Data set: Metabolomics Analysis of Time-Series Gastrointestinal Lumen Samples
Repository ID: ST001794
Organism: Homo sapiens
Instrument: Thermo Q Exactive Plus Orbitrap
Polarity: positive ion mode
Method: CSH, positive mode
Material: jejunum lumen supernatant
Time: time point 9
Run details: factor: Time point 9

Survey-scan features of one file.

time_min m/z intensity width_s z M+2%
0.07 135.1021 5.8e5 3 - -
0.11 135.1021 5.5e5 3 - -
0.11 198.1788 1.5e5 3 - -
0.13 214.0304 3.4e5 3 - -
0.15 139.1235 5.0e5 9 - -
0.16 158.0352 1.1e5 17 - -
0.18 135.1021 6.0e5 2 - -
0.22 135.1021 5.8e5 4 - -
0.22 198.1968 1.2e5 14 - -
0.23 214.0678 1.4e5 4 - -
0.25 214.0310 3.6e5 5 - -
0.25 196.1806 1.7e5 14 - -
0.26 214.1130 1.1e5 4 - -
0.27 304.8959 1.0e5 5 - -
0.29 135.1021 6.0e5 5 1 -
0.33 196.1810 1.5e5 19 - -
0.34 214.1439 1.8e5 5 - -
0.34 146.9810 1.6e5 12 - -
0.38 232.0285 6.1e5 2 - -
0.38 225.2102 4.4e5 2 - -
0.38 239.2257 3.0e5 2 - -
0.38 236.1686 2.8e5 3 - -
0.38 198.1783 2.3e5 4 - -
0.38 211.1945 2.0e5 2 - -
0.38 246.1711 3.8e5 2 - -
0.38 154.1233 3.7e5 2 - -
0.38 352.1624 3.4e5 1 - -
0.38 349.2097 3.3e5 2 - -
0.38 527.1609 3.1e5 2 - -
0.38 271.1664 2.7e5 2 - -
0.38 271.0756 2.4e5 4 - -
0.38 347.0962 2.1e5 1 - -
0.38 275.1727 2.0e5 1 - -
0.38 480.2801 2.0e5 2 - -
0.38 214.0715 1.9e5 12 - -
0.38 528.3013 1.7e5 2 - -
0.38 331.1879 1.6e5 2 - -
0.38 280.2648 1.3e5 7 - -
0.38 343.3334 1.2e5 2 - -
0.39 297.1548 4.3e5 2 - -
